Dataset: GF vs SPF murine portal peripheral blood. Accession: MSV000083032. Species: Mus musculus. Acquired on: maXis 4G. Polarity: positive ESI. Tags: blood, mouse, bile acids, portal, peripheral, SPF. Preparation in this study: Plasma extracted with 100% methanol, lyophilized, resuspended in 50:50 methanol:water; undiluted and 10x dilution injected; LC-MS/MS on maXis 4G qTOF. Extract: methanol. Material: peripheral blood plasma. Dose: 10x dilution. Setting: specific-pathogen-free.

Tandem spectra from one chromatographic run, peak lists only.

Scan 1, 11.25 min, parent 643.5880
93.0746 (12.6)
102.0931 (10.9)
121.0156 (35.0)
123.0395 (10.9)
137.0093 (39.6)
150.0579 (10.9)
153.0043 (28.4)
171.0135 (48.6)
176.0770 (12.8)
184.0720 (16.7)
197.0764 (13.7)
309.1262 (13.4)
330.1425 (14.8)
335.8665 (13.9)
368.3008 (10.9)
371.1735 (10.9)
391.2992 (19.9)
409.1614 (11.7)
443.3860 (12.0)
560.7477 (13.1)
641.3002 (14.8)
643.5859 (100.0)

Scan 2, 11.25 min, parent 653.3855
111.0458 (10.7)
133.1008 (8.8)
137.0071 (8.5)
140.0800 (8.5)
151.1588 (13.0)
164.0859 (10.0)
181.0128 (8.5)
215.1295 (10.0)
221.1201 (11.6)
256.9065 (10.7)
271.1519 (8.8)
275.1263 (9.5)
306.0472 (12.3)
315.1786 (9.2)
329.1588 (8.3)
330.1635 (8.5)
349.1749 (10.0)
371.1334 (10.7)
379.8319 (10.7)
465.2892 (8.3)
622.7249 (8.3)
653.3909 (100.0)

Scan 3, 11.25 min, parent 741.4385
124.0481 (8.9)
132.9887 (7.0)
149.1355 (8.9)
167.0310 (8.1)
177.1296 (9.3)
195.9133 (7.5)
199.0964 (7.9)
204.0836 (8.5)
221.1175 (12.0)
285.1345 (7.0)
290.0796 (8.9)
357.1884 (7.0)
402.1835 (7.5)
455.2115 (9.1)
478.3315 (20.1)
504.3583 (8.7)
559.7181 (7.5)
611.3585 (10.8)
629.3212 (8.9)
657.9028 (7.2)
670.0919 (7.2)
741.4365 (100.0)

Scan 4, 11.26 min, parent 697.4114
123.0829 (10.4)
135.1173 (9.2)
157.0864 (9.9)
184.0724 (10.9)
243.0236 (9.9)
254.9585 (8.6)
271.1182 (15.3)
282.0344 (10.2)
289.7342 (9.4)
296.1514 (8.6)
303.1205 (9.2)
325.0325 (9.4)
387.8066 (8.9)
412.9469 (9.2)
447.2158 (8.4)
459.2902 (8.9)
469.1312 (16.0)
522.9713 (10.4)
600.4424 (11.7)
653.7570 (9.2)
679.9351 (8.9)
697.4172 (100.0)

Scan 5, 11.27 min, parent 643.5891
111.1177 (18.0)
121.0139 (37.4)
122.0127 (16.2)
124.0482 (17.1)
137.0098 (43.7)
153.0061 (39.2)
155.0219 (22.5)
171.0160 (16.2)
173.0156 (17.6)
180.9831 (19.8)
181.0880 (20.7)
181.9676 (23.4)
222.1176 (15.8)
264.2762 (24.3)
283.2721 (22.5)
341.1576 (22.1)
391.3040 (18.5)
628.6034 (21.6)
640.4287 (37.4)
641.2241 (16.7)
641.4739 (18.9)
643.5823 (100.0)

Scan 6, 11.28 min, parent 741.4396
119.0952 (7.5)
144.0670 (12.0)
146.9928 (7.5)
167.0401 (8.6)
181.0822 (7.3)
184.0743 (16.5)
223.1110 (9.4)
224.9643 (7.1)
227.0897 (11.2)
232.0220 (9.0)
307.2168 (9.2)
321.1308 (7.7)
333.1804 (8.1)
397.8248 (9.2)
415.0421 (9.6)
422.7827 (8.2)
478.3407 (8.1)
491.2421 (10.7)
527.2840 (8.4)
604.5721 (7.3)
708.7607 (7.3)
741.4364 (100.0)

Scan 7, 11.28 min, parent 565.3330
97.0997 (9.7)
111.0059 (9.5)
121.1021 (8.3)
124.0483 (9.0)
157.0828 (10.7)
229.0971 (8.0)
234.9794 (8.7)
239.0889 (8.3)
253.0381 (8.7)
253.9953 (8.3)
255.0131 (8.3)
255.1217 (8.3)
282.2783 (13.4)
310.3116 (12.4)
351.1805 (8.3)
391.2074 (10.4)
410.7556 (8.7)
428.0648 (8.7)
525.4040 (9.2)
530.4546 (8.7)
549.0728 (8.5)
565.3339 (100.0)

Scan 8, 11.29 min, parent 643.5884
109.1086 (7.7)
121.0150 (16.3)
130.1648 (8.0)
137.0108 (31.5)
139.0146 (6.4)
153.0038 (13.4)
155.0192 (13.3)
163.1481 (6.6)
171.0116 (18.7)
179.1038 (7.0)
225.0529 (6.4)
230.8201 (8.1)
267.1015 (6.8)
272.1360 (8.8)
277.2214 (7.7)
391.3157 (6.4)
392.3099 (8.8)
497.0707 (6.4)
601.8383 (7.7)
628.5924 (8.0)
641.4567 (7.7)
643.5856 (100.0)

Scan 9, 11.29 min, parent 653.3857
89.0612 (10.0)
111.0469 (9.7)
123.0389 (10.0)
136.0895 (14.1)
149.0612 (8.7)
179.1043 (10.2)
182.9749 (12.0)
202.9338 (10.7)
223.0399 (10.2)
255.1262 (15.6)
271.1161 (10.0)
271.1577 (10.2)
314.7915 (12.5)
341.9273 (8.7)
343.1865 (9.5)
375.2005 (10.0)
413.2751 (9.0)
415.2519 (9.2)
440.9343 (10.5)
455.1022 (9.5)
608.7212 (9.2)
653.3875 (100.0)

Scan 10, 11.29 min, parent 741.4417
80.9531 (11.1)
84.0903 (19.4)
133.1000 (13.1)
184.0720 (29.6)
186.0617 (10.5)
193.1656 (11.1)
223.0932 (23.1)
253.0637 (10.8)
254.0641 (11.7)
271.1620 (13.1)
299.0643 (16.8)
315.1466 (11.4)
347.1865 (10.8)
356.0791 (16.0)
401.2748 (12.2)
421.7568 (13.7)
507.3610 (12.0)
536.2449 (12.5)
564.8851 (11.1)
601.5269 (12.5)
739.4610 (14.2)
741.4391 (100.0)

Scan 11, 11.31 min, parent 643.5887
121.0150 (28.0)
122.0138 (10.1)
137.0076 (22.7)
137.0668 (14.0)
153.0073 (21.0)
155.0013 (11.8)
167.1083 (13.2)
171.0140 (26.3)
229.0916 (11.2)
325.1612 (10.6)
361.0104 (10.9)
372.1729 (10.1)
391.3146 (10.1)
487.7359 (10.1)
565.1741 (11.8)
573.2863 (11.8)
573.4929 (14.8)
586.4465 (10.1)
602.2701 (10.4)
640.0043 (10.9)
641.2975 (15.7)
643.5845 (100.0)

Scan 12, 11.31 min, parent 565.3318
109.1025 (12.9)
139.0313 (16.9)
141.0453 (14.1)
160.9747 (14.9)
197.0103 (15.7)
209.0744 (13.3)
219.1062 (14.5)
237.1153 (21.2)
263.9738 (14.1)
267.1320 (16.5)
297.1330 (13.7)
297.1569 (17.7)
331.3191 (14.5)
357.7262 (14.5)
375.1949 (14.1)
408.7849 (15.7)
469.8405 (22.0)
472.4253 (13.7)
524.4059 (14.9)
534.9237 (16.5)
562.6044 (25.1)
565.3331 (100.0)

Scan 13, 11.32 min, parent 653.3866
80.9518 (9.9)
123.1147 (9.3)
133.0927 (7.6)
184.0695 (7.6)
189.0121 (8.0)
208.1010 (10.2)
208.1416 (9.7)
228.1313 (9.3)
241.0143 (7.6)
253.1000 (10.8)
265.1425 (8.7)
292.1073 (8.9)
296.9600 (7.8)
301.1686 (9.3)
314.1378 (9.3)
359.0562 (9.1)
409.2942 (8.2)
477.2368 (8.2)
509.7662 (7.8)
533.2203 (10.8)
562.8665 (9.7)
653.3881 (100.0)

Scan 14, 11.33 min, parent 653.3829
89.0615 (12.2)
101.0621 (11.5)
185.0620 (10.0)
243.2299 (11.5)
255.2410 (17.0)
256.1121 (17.9)
265.2531 (10.3)
271.1687 (14.0)
293.8728 (14.0)
315.8297 (11.2)
323.7732 (10.0)
360.8978 (11.5)
366.9397 (14.0)
375.1662 (12.2)
397.1525 (16.4)
427.8088 (14.3)
437.0258 (11.9)
444.7522 (10.9)
479.1885 (12.2)
565.2773 (11.2)
578.4680 (10.6)
653.3899 (100.0)

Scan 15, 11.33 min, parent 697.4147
85.1030 (6.2)
161.0283 (5.8)
190.9999 (6.0)
209.0161 (9.6)
229.9774 (6.8)
240.1367 (7.5)
255.1207 (6.2)
256.2128 (6.0)
283.1658 (7.0)
329.1508 (6.2)
341.1048 (6.4)
341.1920 (6.0)
375.1679 (9.6)
432.3165 (9.2)
449.2959 (7.5)
459.3441 (6.8)
515.1937 (7.0)
568.9985 (6.8)
583.0725 (7.0)
673.6111 (6.4)
694.2313 (7.0)
697.4159 (100.0)

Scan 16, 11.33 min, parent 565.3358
89.0605 (6.7)
120.9435 (6.2)
123.0419 (6.0)
139.0359 (6.4)
153.0585 (6.4)
163.0229 (10.3)
184.0723 (6.4)
189.0051 (7.1)
193.0902 (8.1)
209.0694 (6.4)
217.1960 (6.2)
228.8795 (9.7)
256.8155 (6.4)
264.2689 (6.4)
309.3219 (7.8)
310.3164 (18.3)
352.1390 (7.1)
377.1513 (6.4)
391.1873 (7.4)
433.0403 (7.2)
479.1915 (7.9)
565.3331 (100.0)

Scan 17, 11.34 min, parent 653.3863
83.0867 (10.7)
111.0479 (8.6)
158.9935 (7.7)
181.0834 (8.4)
198.0405 (7.9)
237.1449 (8.2)
238.1233 (8.4)
239.0137 (10.0)
250.1216 (8.4)
267.0882 (7.9)
271.1481 (17.5)
274.2444 (8.6)
275.9649 (8.6)
282.1358 (8.2)
307.1150 (7.7)
351.7923 (7.9)
399.1793 (8.2)
470.2918 (13.1)
492.1988 (10.0)
537.3842 (8.6)
603.5327 (8.9)
653.3894 (100.0)

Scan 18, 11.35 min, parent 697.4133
82.9450 (8.6)
111.0792 (8.1)
126.9957 (9.3)
147.1024 (7.9)
157.0141 (9.1)
173.1337 (7.9)
199.0921 (9.1)
199.9429 (9.1)
211.1011 (8.4)
221.1563 (7.9)
229.0215 (9.5)
260.0225 (8.4)
312.9299 (9.1)
361.8828 (9.3)
393.2170 (7.9)
402.1700 (8.4)
534.9569 (8.8)
638.3232 (8.8)
639.4641 (7.9)
662.2847 (8.4)
695.3622 (13.5)
697.4157 (100.0)

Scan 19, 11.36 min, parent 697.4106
136.9288 (7.3)
179.0652 (6.5)
184.0773 (10.6)
195.1073 (9.6)
223.9142 (7.3)
228.0984 (6.7)
233.9052 (8.8)
239.0916 (7.3)
265.0244 (9.8)
267.0012 (7.1)
287.1867 (6.9)
295.1551 (7.1)
329.0474 (7.9)
339.2194 (9.6)
414.0202 (6.7)
422.8779 (7.7)
439.9731 (9.2)
507.7093 (8.1)
620.6849 (9.0)
634.4579 (7.3)
654.5160 (12.2)
697.4136 (100.0)

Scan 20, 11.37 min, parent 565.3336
123.0410 (7.3)
123.0807 (8.4)
128.9512 (7.5)
131.1204 (9.1)
154.9412 (7.7)
155.0141 (9.8)
220.0063 (7.7)
267.1922 (9.1)
283.2686 (8.8)
310.3048 (7.7)
312.1467 (7.9)
321.2025 (7.9)
393.2314 (10.0)
399.8265 (7.5)
421.3372 (9.5)
478.3563 (7.9)
519.1376 (9.1)
524.4031 (11.1)
531.1926 (8.2)
541.2307 (7.7)
546.1777 (7.7)
565.3387 (100.0)

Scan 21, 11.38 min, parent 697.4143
80.0227 (11.1)
115.0787 (10.5)
121.0624 (9.7)
153.0018 (12.4)
169.1946 (10.8)
176.9889 (10.0)
184.0777 (11.8)
191.0316 (9.2)
195.0988 (14.0)
196.9812 (10.3)
249.1434 (10.3)
305.9475 (14.5)
412.1749 (13.4)
433.2286 (10.3)
448.3799 (9.5)
535.4489 (10.0)
541.3723 (10.5)
563.3148 (9.5)
583.2621 (10.8)
644.6019 (12.4)
694.6373 (12.6)
697.4207 (100.0)

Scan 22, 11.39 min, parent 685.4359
97.1085 (10.8)
149.0465 (10.0)
210.0164 (11.4)
214.1563 (13.6)
231.0083 (9.4)
285.0133 (10.0)
300.1518 (10.0)
309.1707 (10.0)
321.1281 (15.3)
353.2851 (72.5)
354.3022 (13.3)
355.0857 (9.4)
367.2664 (10.3)
409.1844 (10.8)
419.3161 (12.2)
524.4081 (13.3)
545.4265 (12.5)
561.2136 (12.8)
618.1130 (21.1)
649.2750 (9.4)
683.3349 (12.2)
685.4297 (100.0)

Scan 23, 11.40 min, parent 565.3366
123.0452 (12.2)
123.0810 (9.3)
139.1116 (8.8)
151.1177 (10.7)
173.1216 (8.4)
197.0605 (8.4)
225.0682 (9.1)
245.0545 (9.8)
247.0989 (8.2)
264.2625 (9.5)
311.1507 (8.4)
312.3189 (10.2)
340.2379 (9.1)
345.9592 (10.0)
446.9365 (8.8)
476.3481 (10.4)
483.3312 (8.8)
524.9175 (11.3)
562.1432 (9.8)
563.1318 (9.1)
563.2730 (20.0)
565.3336 (100.0)

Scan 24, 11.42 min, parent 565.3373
107.9690 (5.9)
113.0610 (8.5)
121.1030 (5.6)
172.0725 (5.1)
183.0981 (5.1)
188.1076 (6.2)
195.0991 (6.3)
237.1144 (6.2)
247.0643 (5.5)
279.1251 (5.1)
331.0122 (6.3)
337.2045 (7.3)
340.8048 (7.0)
380.2778 (5.1)
520.8077 (5.1)
524.4098 (13.3)
525.3928 (5.1)
526.4055 (9.1)
545.6029 (6.9)
556.9291 (5.5)
563.2714 (8.5)
565.3343 (100.0)

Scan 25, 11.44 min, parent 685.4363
163.0712 (11.4)
190.9040 (14.7)
193.9677 (12.3)
220.0698 (12.6)
229.1035 (13.5)
233.2327 (15.0)
237.1080 (15.3)
241.8944 (13.5)
255.1199 (11.7)
304.8161 (16.6)
313.1167 (13.5)
323.0802 (13.2)
353.2835 (54.6)
354.3355 (11.0)
362.2922 (12.9)
401.2114 (11.0)
429.0865 (14.7)
502.7598 (11.7)
522.9246 (12.3)
658.7366 (12.0)
672.1671 (11.4)
685.4301 (100.0)

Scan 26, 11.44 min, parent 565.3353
124.1201 (7.5)
124.9469 (7.5)
144.9955 (7.1)
173.0960 (6.2)
177.0894 (7.9)
208.0424 (7.5)
209.0768 (8.1)
223.1049 (10.2)
245.2230 (6.8)
256.1689 (7.5)
282.2963 (8.3)
311.3160 (13.1)
312.3296 (8.3)
327.3369 (6.8)
339.2231 (7.5)
356.3378 (8.5)
429.2427 (6.8)
478.3255 (7.9)
495.3914 (7.7)
525.3927 (8.9)
527.4241 (7.1)
565.3379 (100.0)

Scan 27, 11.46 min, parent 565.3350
111.0060 (8.3)
123.0434 (10.3)
131.0513 (7.8)
133.9288 (7.0)
153.0936 (8.7)
183.0948 (7.8)
238.1149 (7.4)
277.1379 (11.6)
282.2810 (17.2)
307.2776 (8.9)
324.0787 (7.8)
331.0356 (7.8)
377.7769 (11.4)
471.3727 (7.6)
478.3356 (8.9)
507.2963 (7.4)
524.4150 (12.8)
524.9116 (10.5)
525.3996 (9.5)
526.4272 (11.8)
528.3483 (7.6)
565.3318 (100.0)

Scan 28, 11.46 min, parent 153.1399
99.0450 (8.3)
101.0101 (7.2)
102.9487 (8.8)
108.9654 (11.9)
116.9705 (7.9)
126.9685 (16.0)
133.9336 (11.7)
148.9644 (9.2)
149.9609 (7.7)
153.1400 (100.0)

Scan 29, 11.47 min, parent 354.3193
75.0263 (12.1)
77.0075 (14.2)
85.0482 (7.6)
89.0428 (7.0)
95.0173 (4.4)
99.0648 (5.6)
101.0420 (5.1)
113.0251 (4.3)
113.0787 (10.7)
117.0744 (11.5)
129.0736 (4.4)
131.0890 (10.0)
147.0848 (4.6)
215.1823 (4.6)
295.2823 (7.0)
313.2973 (26.4)
314.2896 (7.0)
331.3036 (100.0)
332.3061 (15.2)
349.3203 (6.5)
350.3160 (5.9)
354.3210 (37.9)

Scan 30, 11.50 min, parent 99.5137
79.0003 (14.0)
79.9996 (19.4)
82.0664 (9.6)
88.0050 (85.6)
89.0025 (17.8)
97.0114 (100.0)
98.0078 (82.8)

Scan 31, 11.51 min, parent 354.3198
75.0280 (10.8)
77.0061 (4.3)
79.0219 (4.4)
95.0172 (7.0)
99.0617 (15.7)
101.0432 (6.8)
107.0564 (6.8)
111.0633 (5.2)
113.0810 (7.7)
117.0752 (7.5)
131.0886 (11.9)
243.2177 (5.7)
251.2781 (4.7)
295.2858 (6.0)
313.2933 (26.8)
314.2956 (8.3)
331.3016 (100.0)
332.3046 (23.6)
333.3083 (8.8)
349.3170 (6.0)
350.3143 (4.4)
354.3203 (49.9)

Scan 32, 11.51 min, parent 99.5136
79.0001 (38.3)
79.9981 (20.6)
83.9977 (18.9)
87.0030 (18.9)
88.0061 (72.0)
89.0054 (52.6)
90.0029 (26.3)
97.0103 (100.0)
98.0084 (41.7)

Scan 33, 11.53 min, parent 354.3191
75.0272 (13.2)
77.0072 (10.1)
95.0154 (6.4)
99.0637 (8.0)
113.0792 (9.5)
117.0732 (16.4)
129.0744 (4.5)
131.0898 (10.7)
147.0853 (7.9)
163.1159 (3.2)
295.2786 (3.6)
313.2935 (22.8)
314.2963 (6.8)
331.3030 (100.0)
332.3046 (18.5)
333.3067 (8.2)
349.3120 (10.9)
350.3200 (4.8)
354.3180 (38.6)

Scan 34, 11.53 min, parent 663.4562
153.0028 (20.1)
171.0118 (14.4)
177.1143 (13.2)
192.9541 (15.4)
221.0928 (13.5)
327.0749 (56.4)
328.0943 (14.1)
345.1551 (15.1)
353.2063 (15.1)
357.1584 (18.8)
384.1534 (17.9)
434.2951 (15.4)
439.1971 (48.6)
495.2678 (58.0)
496.2739 (43.3)
551.3160 (28.5)
552.3315 (20.7)
607.3927 (29.5)
608.4133 (14.7)
643.5916 (22.9)
661.4418 (23.5)
663.4520 (100.0)

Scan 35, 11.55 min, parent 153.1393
79.0792 (2.7)
113.9417 (6.6)
131.9353 (7.0)
131.9558 (6.0)
153.1401 (100.0)

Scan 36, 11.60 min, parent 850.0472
184.0739 (24.7)
185.9523 (7.1)
245.9393 (9.1)
248.9087 (8.7)
265.0172 (6.6)
267.1272 (7.6)
282.1581 (7.9)
328.9684 (7.4)
338.2209 (7.4)
347.1344 (6.8)
377.1576 (8.8)
416.0566 (6.6)
451.9501 (7.3)
461.3489 (8.8)
465.2041 (8.2)
675.9975 (7.7)
693.9980 (10.5)
808.0006 (100.0)
809.0003 (25.2)
810.0083 (11.9)
847.5496 (8.5)
850.0540 (34.3)

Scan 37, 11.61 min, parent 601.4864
181.0891 (23.4)
184.0712 (20.5)
185.0106 (17.2)
194.9976 (26.0)
197.0771 (15.9)
221.1582 (16.3)
229.0027 (33.9)
235.1328 (20.1)
249.1458 (20.9)
254.8403 (18.4)
255.1267 (19.3)
269.1055 (18.0)
277.8972 (25.1)
282.0066 (18.0)
283.0286 (17.6)
363.1738 (18.8)
394.3125 (19.3)
507.3705 (18.4)
597.9020 (19.3)
598.5638 (38.5)
599.5748 (29.7)
601.4860 (100.0)

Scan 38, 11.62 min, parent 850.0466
95.0719 (4.9)
115.0823 (6.7)
155.0035 (5.3)
166.0612 (7.2)
182.9648 (5.0)
184.0704 (9.2)
185.0748 (5.4)
197.0772 (8.2)
212.9162 (7.0)
222.0887 (5.1)
228.9102 (5.0)
245.9385 (9.3)
275.9762 (6.6)
359.0506 (6.6)
372.9913 (5.9)
523.9557 (6.4)
525.9045 (6.0)
556.0037 (5.0)
665.4557 (5.5)
807.9980 (100.0)
809.0073 (20.1)
850.0435 (14.1)

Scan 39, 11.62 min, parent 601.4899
96.0911 (20.1)
122.1023 (19.2)
123.0494 (18.3)
131.0863 (27.9)
137.0569 (22.4)
164.9843 (41.1)
179.0017 (31.1)
183.0656 (21.0)
184.0746 (25.1)
195.0026 (20.1)
197.0152 (22.4)
209.0766 (19.6)
213.0105 (40.2)
215.0262 (23.7)
297.1008 (27.4)
323.1562 (18.3)
439.0769 (21.0)
545.4550 (33.8)
598.5707 (100.0)
599.2631 (25.1)
599.3329 (36.5)
599.5684 (27.9)

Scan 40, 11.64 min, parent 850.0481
123.0425 (3.9)
167.0573 (6.1)
167.1028 (5.0)
184.0724 (17.8)
193.0001 (3.7)
245.9392 (4.8)
247.9351 (4.5)
251.0352 (3.7)
299.9274 (4.9)
319.9340 (6.4)
353.2050 (3.9)
357.2422 (4.0)
655.9815 (3.9)
675.9726 (8.0)
676.0240 (3.7)
743.9384 (4.0)
807.9996 (100.0)
808.4456 (5.0)
808.9818 (9.4)
809.0172 (10.2)
847.4604 (4.7)
850.0477 (14.1)

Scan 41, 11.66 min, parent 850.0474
82.9454 (3.7)
138.0635 (3.9)
184.0784 (9.4)
190.9989 (4.2)
227.9297 (7.5)
242.0394 (4.1)
247.9360 (7.4)
281.1474 (3.9)
320.9221 (3.9)
411.9372 (4.0)
445.2651 (4.8)
506.3626 (5.2)
524.4152 (3.8)
563.9669 (7.5)
583.9714 (4.2)
663.5104 (3.7)
675.9846 (7.6)
685.4246 (3.7)
727.6695 (4.5)
808.0037 (100.0)
809.0047 (22.9)
850.0504 (20.2)

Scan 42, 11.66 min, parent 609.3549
108.0556 (5.8)
168.0571 (5.6)
169.9881 (5.5)
180.0780 (5.6)
207.0992 (6.8)
285.1295 (8.5)
286.0082 (8.7)
324.1554 (5.8)
324.9792 (6.5)
337.1663 (9.6)
339.1566 (10.0)
356.0777 (9.3)
369.1883 (5.6)
371.0986 (6.5)
372.1072 (15.8)
387.1869 (6.1)
479.2303 (6.3)
506.3728 (13.8)
508.3780 (5.8)
593.2679 (5.6)
607.2848 (11.5)
609.3574 (100.0)

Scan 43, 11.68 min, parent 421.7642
86.0997 (42.5)
124.9981 (35.1)
139.0767 (33.6)
163.0184 (58.9)
164.0143 (33.6)
170.9973 (36.6)
174.9915 (53.7)
184.0763 (82.1)
187.0078 (77.6)
189.0043 (63.4)
191.1430 (34.3)
194.9492 (43.3)
207.9975 (33.6)
212.1019 (33.6)
216.9309 (45.5)
225.0441 (37.3)
239.0618 (40.3)
337.1617 (100.0)
340.1698 (37.3)
352.1814 (37.3)
419.2285 (35.1)
419.2785 (47.8)

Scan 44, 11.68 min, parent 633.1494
97.0673 (80.7)
101.0737 (68.4)
113.0607 (64.9)
119.0179 (73.7)
166.9045 (70.2)
193.0876 (63.2)
197.9960 (64.9)
212.1279 (80.7)
223.0027 (84.2)
233.1180 (64.9)
247.9961 (84.2)
250.9827 (75.4)
253.0887 (64.9)
257.1513 (66.7)
258.0941 (64.9)
259.1935 (63.2)
295.1553 (64.9)
297.1057 (100.0)
485.2649 (64.9)
488.2786 (66.7)
529.3933 (64.9)
631.4655 (72.0)

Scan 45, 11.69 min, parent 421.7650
80.9490 (23.3)
83.0483 (18.9)
86.0975 (27.2)
102.0948 (22.8)
105.0655 (25.2)
123.0418 (18.0)
125.9843 (18.9)
126.0021 (18.0)
170.9908 (18.9)
181.0244 (19.4)
216.9242 (18.4)
268.7958 (19.4)
300.9252 (18.0)
334.1768 (24.3)
337.1635 (100.0)
349.2033 (22.3)
352.6994 (21.4)
361.0658 (19.9)
371.0035 (20.4)
386.6647 (21.4)
395.2281 (34.0)
420.2133 (35.4)

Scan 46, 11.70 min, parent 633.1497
86.0613 (5.7)
123.0434 (6.8)
123.0775 (5.3)
133.0856 (6.0)
143.9700 (5.4)
145.1030 (6.1)
148.9724 (6.5)
154.0974 (6.0)
255.2138 (6.7)
283.1599 (7.1)
299.0780 (13.2)
323.1498 (6.4)
357.0722 (5.7)
371.1042 (8.5)
372.1002 (7.1)
373.0995 (11.2)
409.2622 (5.5)
423.2041 (5.7)
589.2823 (5.5)
631.4940 (12.1)
631.5910 (5.3)
633.1483 (100.0)

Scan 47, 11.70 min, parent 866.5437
107.0853 (16.4)
123.0408 (20.7)
146.9827 (32.3)
167.1142 (20.3)
184.0747 (63.4)
194.9953 (24.1)
221.1115 (24.1)
419.7513 (17.2)
513.7175 (19.8)
603.5283 (30.2)
604.7343 (18.1)
625.3244 (21.1)
625.5108 (23.3)
626.5109 (17.2)
680.8712 (17.7)
733.0164 (21.1)
749.5290 (17.2)
750.5131 (16.8)
808.5894 (59.0)
809.5996 (16.8)
864.6007 (18.1)
866.5538 (100.0)

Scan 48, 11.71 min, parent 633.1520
123.0429 (4.1)
207.0334 (7.0)
223.0655 (6.3)
225.0461 (4.5)
269.9981 (3.9)
281.0505 (3.8)
283.0514 (3.8)
285.9837 (3.4)
286.0061 (3.9)
287.0074 (4.9)
297.0819 (5.1)
355.0616 (5.4)
358.0679 (4.6)
361.0357 (3.2)
371.1041 (7.5)
372.1011 (3.1)
373.1068 (10.4)
375.0942 (3.8)
445.1217 (3.1)
447.1146 (5.4)
564.1281 (3.2)
633.1482 (100.0)

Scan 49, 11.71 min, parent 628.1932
207.0345 (18.7)
209.0107 (10.2)
223.0665 (62.9)
225.0417 (30.1)
267.0005 (20.5)
281.0535 (19.2)
285.0127 (27.0)
297.0855 (24.5)
299.0636 (43.6)
300.0614 (29.3)
355.0695 (62.6)
356.0698 (27.1)
357.0724 (17.1)
359.0305 (22.0)
360.0297 (10.0)
371.1002 (100.0)
372.1071 (28.2)
373.0981 (21.3)
391.3100 (10.1)
429.0831 (10.6)
445.1198 (15.9)
446.1174 (15.6)

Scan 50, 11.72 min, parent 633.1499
223.0637 (5.3)
224.0666 (2.0)
225.0644 (4.1)
226.0620 (1.9)
227.0374 (1.7)
268.9935 (1.7)
283.0495 (2.4)
286.0115 (1.9)
355.0687 (3.3)
356.0699 (2.1)
357.0681 (4.3)
359.0260 (2.0)
371.1040 (3.3)
372.1036 (2.4)
373.1022 (9.1)
374.1007 (3.4)
431.0820 (2.7)
445.1271 (1.8)
631.3265 (1.9)
631.4468 (1.8)
631.4866 (1.7)
633.1503 (100.0)

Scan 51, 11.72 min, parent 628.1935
149.0479 (13.5)
207.0336 (31.7)
223.0621 (45.8)
225.0452 (70.7)
227.0375 (30.9)
266.9968 (37.9)
268.0075 (11.3)
281.0523 (20.9)
283.0496 (12.9)
285.0116 (46.6)
286.0114 (11.4)
297.0851 (19.1)
299.0652 (62.3)
355.0706 (68.3)
356.0721 (30.4)
357.0672 (17.3)
359.0252 (11.1)
371.1017 (100.0)
372.1016 (40.0)
373.0990 (21.0)
445.1270 (34.2)
447.1254 (15.2)

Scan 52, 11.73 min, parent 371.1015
91.0572 (21.9)
111.0447 (33.8)
129.0565 (45.0)
144.9823 (15.8)
147.0665 (43.5)
169.0744 (19.6)
177.0338 (15.4)
261.0352 (16.1)
267.0000 (53.1)
269.0022 (19.6)
269.9772 (48.1)
280.9522 (20.0)
281.0607 (19.2)
281.1347 (20.0)
285.0223 (37.7)
286.0041 (30.8)
299.0662 (28.9)
343.3445 (17.3)
355.0743 (100.0)
356.0647 (50.8)
357.0687 (25.0)
369.3451 (17.3)

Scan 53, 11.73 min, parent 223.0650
85.0307 (20.2)
130.9435 (18.0)
137.9657 (25.9)
138.9767 (19.1)
139.9251 (23.0)
149.0271 (16.9)
155.9724 (47.8)
156.9810 (18.5)
159.9452 (19.1)
177.9565 (19.7)
178.1225 (17.4)
182.9636 (19.1)
191.0021 (50.6)
196.0078 (20.2)
198.9801 (27.0)
199.8717 (23.0)
200.9451 (24.7)
200.9727 (95.5)
207.0343 (100.0)
208.0330 (16.9)
209.0096 (49.4)
223.0639 (76.4)

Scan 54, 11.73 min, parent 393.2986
99.0443 (10.2)
107.9662 (8.0)
115.0774 (8.0)
123.0395 (7.1)
154.0569 (8.2)
177.0843 (7.8)
193.0477 (6.9)
195.0949 (7.3)
198.0323 (6.9)
202.0333 (6.9)
221.0321 (8.6)
221.9963 (6.0)
243.1430 (6.5)
264.2761 (13.4)
265.1030 (6.5)
280.1614 (6.5)
304.1983 (6.7)
327.0524 (7.1)
329.1582 (6.9)
379.3146 (6.5)
391.2128 (22.5)
393.2961 (100.0)

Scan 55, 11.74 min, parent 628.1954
123.0443 (12.9)
149.0451 (12.1)
153.0036 (12.5)
223.0654 (36.8)
224.0696 (27.8)
227.0425 (20.3)
267.0007 (13.5)
281.0543 (36.4)
283.0467 (19.5)
285.0104 (27.6)
286.0146 (16.5)
299.0621 (21.1)
341.0227 (13.7)
355.0699 (100.0)
356.0728 (24.1)
371.1000 (88.5)
372.1060 (19.3)
373.0993 (20.9)
374.0763 (14.3)
445.1378 (20.5)
446.1207 (20.7)
625.3170 (12.9)

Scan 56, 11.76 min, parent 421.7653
86.0974 (24.6)
136.9881 (26.6)
163.0195 (32.0)
163.1109 (25.1)
174.9915 (28.6)
176.9874 (28.1)
184.0751 (58.6)
209.0782 (26.1)
227.0263 (20.7)
233.0746 (20.7)
257.1219 (23.6)
289.1410 (25.1)
334.1702 (65.5)
337.1727 (100.0)
338.1671 (36.5)
353.1913 (32.0)
357.2433 (24.6)
377.2723 (21.7)
377.7922 (24.1)
378.2802 (21.7)
395.2294 (34.5)
419.1913 (27.1)

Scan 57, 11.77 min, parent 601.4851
121.0705 (17.7)
135.0807 (15.2)
138.0273 (15.2)
157.8120 (26.3)
161.0974 (14.8)
172.9903 (15.9)
179.0001 (24.2)
180.0056 (14.8)
183.0190 (15.5)
194.9966 (46.9)
213.0059 (31.4)
217.1235 (18.8)
229.0011 (30.3)
233.1878 (26.3)
265.1529 (16.6)
287.9275 (18.1)
353.1674 (16.6)
371.2095 (17.0)
531.2682 (18.4)
554.7195 (16.6)
599.4454 (18.1)
601.4816 (100.0)

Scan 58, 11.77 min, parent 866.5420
86.0960 (40.7)
109.1028 (24.4)
144.1136 (16.3)
146.9829 (87.1)
180.0761 (16.7)
184.0726 (100.0)
206.1298 (18.2)
224.9942 (20.1)
228.0948 (19.6)
243.0468 (16.3)
254.0308 (16.3)
262.0553 (41.1)
434.1824 (17.2)
449.2868 (17.2)
465.2281 (17.2)
491.1552 (18.7)
531.2844 (16.7)
539.2825 (17.7)
603.5460 (21.1)
625.5153 (34.9)
809.6093 (17.7)
866.5364 (43.1)

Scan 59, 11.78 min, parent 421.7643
122.9734 (42.1)
140.9868 (27.1)
162.0755 (27.1)
163.0161 (100.0)
165.0250 (37.1)
171.0011 (48.4)
176.9824 (35.8)
184.0713 (49.0)
191.0356 (26.4)
199.0272 (26.4)
239.0544 (32.1)
249.1283 (30.8)
253.0717 (50.9)
257.9982 (33.3)
293.1406 (40.9)
328.1480 (27.7)
334.1691 (47.2)
337.1788 (74.2)
377.2229 (28.3)
389.7012 (26.4)
400.2410 (26.4)
419.7485 (27.1)

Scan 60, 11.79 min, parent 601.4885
121.0141 (16.4)
123.0425 (16.8)
164.9855 (28.0)
178.9998 (44.0)
180.9790 (35.6)
195.0002 (21.2)
209.1879 (20.8)
213.0056 (74.4)
214.9827 (21.2)
220.1402 (15.2)
221.1189 (22.0)
227.1333 (15.2)
229.0037 (27.6)
263.1104 (15.2)
265.2121 (16.8)
471.6824 (16.0)
506.3601 (16.0)
580.7844 (15.6)
582.5597 (17.2)
599.2664 (16.0)
599.3060 (19.6)
601.4875 (100.0)
